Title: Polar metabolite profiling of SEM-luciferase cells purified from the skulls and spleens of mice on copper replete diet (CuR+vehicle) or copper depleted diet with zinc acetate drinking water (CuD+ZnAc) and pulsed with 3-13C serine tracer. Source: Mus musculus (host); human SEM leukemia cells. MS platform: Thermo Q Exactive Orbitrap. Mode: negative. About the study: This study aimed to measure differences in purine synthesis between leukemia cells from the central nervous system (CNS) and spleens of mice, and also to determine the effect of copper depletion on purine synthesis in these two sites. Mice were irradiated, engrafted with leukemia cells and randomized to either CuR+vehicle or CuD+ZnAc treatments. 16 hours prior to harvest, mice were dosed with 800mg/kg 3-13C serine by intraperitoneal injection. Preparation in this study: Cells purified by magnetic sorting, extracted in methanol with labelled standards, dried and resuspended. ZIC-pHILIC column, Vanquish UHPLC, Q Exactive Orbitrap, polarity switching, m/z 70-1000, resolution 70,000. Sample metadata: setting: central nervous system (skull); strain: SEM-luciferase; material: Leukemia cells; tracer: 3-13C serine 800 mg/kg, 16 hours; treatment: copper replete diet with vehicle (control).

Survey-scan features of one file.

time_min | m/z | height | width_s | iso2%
7.73 | 201.041 | 1.2e6 | 9 | -
7.73 | 145.039 | 9.0e5 | 8 | -
7.73 | 217.036 | 8.8e5 | 35 | -
7.73 | 279.073 | 4.6e5 | 23 | -
7.73 | 379.090 | 4.2e5 | 9 | -
7.75 | 201.022 | 2.0e6 | 18 | -
7.75 | 549.176 | 1.6e6 | 15 | -
7.75 | 215.057 | 1.6e6 | 11 | -
7.75 | 154.028 | 1.4e6 | 11 | -
7.75 | 391.090 | 1.4e6 | 15 | -
7.75 | 155.066 | 1.4e6 | 17 | -
7.75 | 125.025 | 1.3e6 | 26 | -
7.75 | 133.015 | 1.3e6 | 70 | -
7.75 | 331.046 | 8.8e5 | 21 | -
7.75 | 578.950 | 7.9e5 | 7 | -
7.77 | 275.042 | 1.6e6 | 13 | -
7.77 | 206.031 | 1.1e6 | 36 | -
7.77 | 263.042 | 9.4e5 | 23 | -
7.77 | 155.035 | 8.9e5 | 19 | -
7.77 | 72.009 | 8.4e5 | 8 | -
7.78 | 197.809 | 3.5e6 | 6 | -
7.78 | 195.811 | 2.3e6 | 10 | -
7.78 | 160.842 | 2.2e6 | 6 | -
7.78 | 162.840 | 1.9e6 | 16 | -
7.78 | 124.988 | 1.8e6 | 38 | -
7.78 | 199.805 | 1.7e6 | 9 | -
7.78 | 123.062 | 1.7e6 | 16 | -
7.78 | 308.982 | 1.6e6 | 8 | -
7.78 | 364.058 | 1.4e6 | 18 | -
7.78 | 308.068 | 1.3e6 | 14 | -
7.78 | 75.009 | 1.2e6 | 27 | -
7.78 | 276.988 | 1.1e6 | 8 | -
7.78 | 305.053 | 1.1e6 | 19 | -
7.78 | 395.065 | 1.1e6 | 14 | -
7.78 | 237.062 | 1.0e6 | 15 | -
7.78 | 174.041 | 9.9e5 | 54 | -
7.78 | 177.041 | 8.6e5 | 14 | -
7.78 | 352.030 | 8.1e5 | 9 | -
7.78 | 260.993 | 7.9e5 | 6 | -
7.78 | 245.007 | 7.9e5 | 18 | -
7.78 | 143.035 | 7.6e5 | 13 | -
7.78 | 262.066 | 7.0e5 | 13 | -
7.78 | 179.020 | 6.9e5 | 16 | -
7.78 | 367.071 | 5.1e5 | 17 | -
7.78 | 399.097 | 4.7e5 | 9 | -
7.80 | 588.177 | 2.5e6 | 14 | -
7.80 | 368.090 | 2.0e6 | 9 | -
7.80 | 185.004 | 1.2e6 | 21 | -
7.80 | 141.981 | 9.4e5 | 27 | -
7.80 | 200.021 | 7.6e5 | 11 | -
7.80 | 387.079 | 6.2e5 | 10 | -
7.80 | 157.015 | 4.4e5 | 9 | -
7.80 | 248.055 | 4.3e5 | 9 | -
7.82 | 178.033 | 1.1e6 | 23 | -
7.82 | 354.058 | 5.6e5 | 15 | -
7.82 | 137.025 | 5.0e5 | 19 | -
7.84 | 357.069 | 3.2e6 | 10 | -
7.84 | 174.963 | 2.5e6 | 15 | -
7.84 | 422.145 | 1.9e6 | 9 | -
7.84 | 165.034 | 1.8e6 | 7 | -
7.84 | 175.089 | 1.8e6 | 8 | -
7.84 | 379.071 | 1.3e6 | 22 | -
7.84 | 233.067 | 1.3e6 | 17 | -
7.84 | 409.100 | 1.2e6 | 21 | -
7.84 | 197.056 | 1.0e6 | 13 | -
7.84 | 336.063 | 6.5e5 | 11 | -
7.84 | 350.032 | 6.1e5 | 15 | -
7.84 | 154.994 | 4.4e5 | 14 | -
7.84 | 327.058 | 4.4e5 | 9 | -
7.86 | 309.064 | 4.6e6 | 15 | -
7.86 | 183.007 | 3.2e6 | 42 | -
7.86 | 337.059 | 2.3e6 | 17 | -
7.86 | 303.037 | 9.7e5 | 24 | -
7.86 | 448.124 | 8.8e5 | 13 | -
7.86 | 383.065 | 7.2e5 | 15 | -
7.86 | 193.036 | 5.5e5 | 11 | -
7.86 | 422.041 | 5.4e5 | 7 | -
7.86 | 486.222 | 4.1e5 | 7 | -
7.88 | 402.015 | 2.7e6 | 10 | -
7.88 | 432.129 | 2.6e6 | 18 | -
7.88 | 331.090 | 1.0e6 | 10 | -
7.88 | 127.999 | 8.1e5 | 54 | -
7.88 | 245.959 | 6.6e5 | 9 | -
7.88 | 281.052 | 5.2e5 | 8 | -
7.88 | 472.065 | 4.4e5 | 10 | -
7.88 | 333.020 | 4.3e5 | 15 | -
7.88 | 270.947 | 3.9e5 | 5 | -
7.88 | 226.049 | 3.9e5 | 11 | -
7.88 | 108.902 | 3.1e5 | 7 | -
7.90 | 223.000 | 9.5e5 | 11 | -
7.90 | 139.023 | 5.7e5 | 11 | -
7.90 | 151.004 | 4.3e5 | 9 | -
7.90 | 685.138 | 4.1e5 | 7 | -
7.90 | 764.213 | 4.0e5 | 8 | -
7.90 | 142.981 | 3.6e5 | 9 | -
7.92 | 291.970 | 3.3e6 | 10 | 39
7.92 | 563.951 | 2.3e6 | 18 | -
7.92 | 663.154 | 1.6e6 | 16 | -
7.92 | 137.007 | 1.5e6 | 10 | -
7.92 | 331.556 | 1.4e6 | 11 | -
